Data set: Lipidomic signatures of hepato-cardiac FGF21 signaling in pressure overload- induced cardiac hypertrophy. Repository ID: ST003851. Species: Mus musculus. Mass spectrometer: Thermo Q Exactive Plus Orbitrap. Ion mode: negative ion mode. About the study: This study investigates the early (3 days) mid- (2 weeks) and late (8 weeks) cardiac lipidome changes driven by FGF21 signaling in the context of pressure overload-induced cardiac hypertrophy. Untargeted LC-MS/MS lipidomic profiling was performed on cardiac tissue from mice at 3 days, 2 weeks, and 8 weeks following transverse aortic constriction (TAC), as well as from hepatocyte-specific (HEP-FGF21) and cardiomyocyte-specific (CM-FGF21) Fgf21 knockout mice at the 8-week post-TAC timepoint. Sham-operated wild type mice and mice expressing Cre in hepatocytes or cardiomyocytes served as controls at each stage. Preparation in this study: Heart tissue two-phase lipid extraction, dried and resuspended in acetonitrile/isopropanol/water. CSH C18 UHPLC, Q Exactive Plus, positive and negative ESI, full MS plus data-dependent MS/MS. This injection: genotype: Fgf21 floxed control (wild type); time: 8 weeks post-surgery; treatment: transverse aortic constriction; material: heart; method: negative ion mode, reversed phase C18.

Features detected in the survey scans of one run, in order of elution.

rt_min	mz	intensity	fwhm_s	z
15.67	220.872	7.9e4	8	-
15.67	174.828	7.2e4	5	-
15.67	212.910	6.1e4	15	-
15.67	424.178	5.9e4	7	-
15.67	381.020	5.8e4	30	-
15.69	244.823	2.6e5	56	-
15.69	163.839	1.6e5	9	-
15.69	333.857	1.5e5	31	-
15.69	189.860	9.3e4	8	-
15.69	339.009	9.1e4	42	-
15.69	194.853	6.7e4	8	-
15.69	610.562	6.0e4	8	-
15.69	201.847	5.9e4	7	-
15.70	176.858	3.9e5	11	-
15.70	208.848	2.7e5	16	-
15.70	165.836	1.6e5	8	-
15.70	265.156	6.6e4	29	-
15.70	429.037	6.1e4	45	-
15.70	571.041	5.9e4	8	-
15.72	248.826	1.3e5	52	-
15.72	218.875	1.2e5	10	-
15.72	435.028	6.7e4	19	-
15.73	158.892	1.7e5	5	-
15.73	581.044	6.1e4	25	-
15.73	567.028	6.0e4	22	-
15.75	191.858	6.1e4	5	-
15.75	209.948	5.7e4	9	-
15.76	249.124	5.9e4	39	-
15.78	255.026	5.9e4	29	-
15.80	187.888	3.4e5	14	-
15.80	159.884	2.5e5	22	-
15.81	200.939	2.8e5	13	-
15.81	158.892	2.5e5	11	-
15.81	189.888	1.9e5	17	-
15.81	445.012	6.9e4	41	-
15.81	162.887	6.0e4	3	-
15.82	1427.998	7.0e4	7	-
15.84	238.932	7.9e4	13	-
15.84	339.009	7.7e4	8	-
15.84	327.192	6.5e4	7	-
15.85	613.051	6.0e4	22	-
15.86	157.884	1.4e5	19	-
15.86	365.005	5.7e4	19	-
15.89	303.007	5.8e4	17	-
15.89	726.646	5.7e4	15	-
15.91	245.004	5.9e4	26	-
15.93	162.887	6.2e4	5	-
15.93	230.988	5.9e4	4	-
15.93	673.483	5.7e4	36	-
15.94	475.022	5.8e4	21	-
15.97	235.145	9.2e4	103	-
15.97	643.041	7.2e4	202	-
15.97	537.018	6.3e4	60	-
15.98	501.036	8.0e4	70	-
15.98	222.874	6.7e4	15	-
15.98	230.987	6.2e4	8	-
15.98	385.031	6.0e4	37	-
15.99	180.855	3.5e5	9	-
15.99	240.825	2.1e5	81	-
15.99	156.065	1.5e5	42	-
15.99	242.906	1.4e5	60	-
15.99	216.848	9.5e4	12	-
15.99	197.906	9.3e4	9	-
15.99	533.042	7.0e4	59	-
15.99	223.108	6.0e4	133	-
15.99	212.910	5.9e4	68	-
16.02	168.835	3.9e5	8	-
16.02	163.839	3.9e5	6	-
16.02	246.824	3.8e5	76	-
16.02	165.836	3.7e5	5	-
16.02	179.856	3.7e5	9	-
16.02	161.912	3.6e5	7	-
16.02	201.879	3.4e5	6	-
16.02	172.829	3.3e5	6	-
16.02	206.878	3.0e5	6	-
16.02	203.877	2.9e5	6	-
16.02	173.881	2.7e5	6	-
16.02	209.880	2.4e5	6	-
16.02	199.850	2.4e5	13	-
16.02	181.856	2.2e5	11	-
16.02	184.858	2.2e5	9	-
16.02	178.855	2.0e5	10	-
16.02	218.875	1.9e5	6	-
16.02	218.877	1.8e5	9	-
16.02	249.892	1.8e5	7	-
16.02	199.848	1.6e5	6	-
16.02	239.868	1.6e5	7	-
16.02	153.867	1.6e5	8	-
16.02	334.856	1.5e5	12	-
16.02	212.845	1.5e5	20	-
16.02	234.820	1.3e5	7	-
16.02	167.833	1.3e5	8	-
16.02	189.860	1.3e5	8	-
16.02	201.858	1.3e5	11	-
16.02	172.831	1.2e5	9	-
16.02	330.858	1.2e5	42	-
16.02	220.872	1.2e5	8	-
16.02	194.852	1.1e5	6	-
16.02	152.885	1.1e5	7	-
16.02	174.828	1.1e5	7	-
16.02	338.858	1.1e5	8	-
16.02	185.910	1.1e5	7	-
16.02	233.869	9.9e4	7	-
16.02	201.847	9.9e4	6	-
16.02	224.871	9.9e4	11	-
16.02	335.857	9.6e4	45	-
16.02	191.858	8.2e4	6	-
16.02	575.053	6.7e4	36	-
16.02	697.051	6.7e4	22	-
16.02	230.103	6.3e4	23	-
16.02	174.828	6.2e4	21	-
16.02	193.815	6.0e4	13	-
16.02	523.040	5.9e4	12	-
16.02	623.035	5.9e4	13	-
16.02	152.910	5.9e4	6	-
16.02	191.857	5.7e4	7	-
16.05	166.086	1.8e5	48	-
16.05	505.012	6.4e4	16	-
16.05	661.032	6.4e4	68	-
16.05	166.050	6.0e4	42	-
16.05	507.028	6.0e4	47	-
16.05	435.028	5.7e4	24	-
16.06	243.077	2.4e5	76	-
16.06	467.034	6.1e4	53	-
16.07	976.835	9.1e4	3	-
16.07	561.037	8.0e4	207	-
16.07	481.013	5.9e4	46	-
16.08	623.054	6.7e4	35	-
16.08	327.192	5.7e4	10	-
16.09	221.093	6.0e4	71	-
16.10	158.892	2.2e5	12	-
16.12	513.019	6.9e4	35	-
16.13	284.997	6.0e4	20	-
16.13	597.056	5.8e4	39	-
16.14	657.057	6.1e4	26	-
16.14	599.035	5.7e4	47	-
16.15	206.942	2.8e5	15	-
16.15	200.997	1.1e5	70	-
16.15	175.888	9.0e4	10	-
16.15	589.032	5.7e4	20	-
16.17	401.043	5.7e4	16	-
16.18	293.180	1.5e5	32	-
16.21	1027.868	5.7e4	51	1
16.22	726.646	7.7e4	11	-
16.22	701.585	6.5e4	6	-
16.22	245.004	6.4e4	9	-
16.22	165.066	6.0e4	49	-
16.22	189.066	5.9e4	33	-
16.22	747.618	5.7e4	6	-
16.24	582.531	6.8e4	27	-
16.24	610.562	6.3e4	28	-
16.25	238.932	6.7e4	14	-
16.26	235.931	7.5e4	14	-
16.27	615.047	7.7e4	18	-
16.27	265.120	7.0e4	25	-
16.28	212.997	8.7e4	46	-
16.28	395.015	6.3e4	11	-
16.29	591.048	6.0e4	36	-
16.30	353.025	8.1e4	241	-
16.30	391.002	7.4e4	85	-
16.30	332.998	7.2e4	191	-
16.30	255.026	6.6e4	18	-
16.30	549.038	6.4e4	67	-
16.30	665.044	6.3e4	26	-
16.30	358.996	6.3e4	12	-
16.30	385.031	5.9e4	29	-
16.32	248.973	1.2e5	40	-
16.32	214.098	1.1e5	40	-
16.32	247.899	7.5e4	7	-
16.33	165.836	3.4e5	5	-
16.33	219.875	3.3e5	7	-
16.33	243.953	2.7e5	5	-
16.33	410.162	2.2e5	9	-
16.33	173.881	1.9e5	7	-
16.33	396.147	1.7e5	6	-
16.33	246.895	1.6e5	7	-
16.33	199.848	1.5e5	7	-
16.33	218.875	1.5e5	7	-
16.33	225.926	1.2e5	5	-
16.33	172.831	1.1e5	7	-
16.33	210.845	1.1e5	7	-
16.33	220.872	1.0e5	5	-
16.33	177.907	1.0e5	6	-
16.33	155.864	9.9e4	8	-
16.33	173.100	9.8e4	14	-
16.33	224.826	9.6e4	6	-
16.33	234.820	8.9e4	7	-
16.33	194.853	8.7e4	11	-
16.33	201.847	8.1e4	8	-
16.33	413.026	7.8e4	40	-
16.33	175.087	7.5e4	66	-
16.33	220.109	7.5e4	72	-
16.33	222.874	7.0e4	5	-
16.33	363.009	6.8e4	20	-
16.33	653.045	6.7e4	23	-
16.33	601.031	6.3e4	29	-
16.33	685.051	6.3e4	15	-
16.33	254.006	6.0e4	8	-
16.33	429.037	5.9e4	51	-
16.33	228.135	5.8e4	47	-
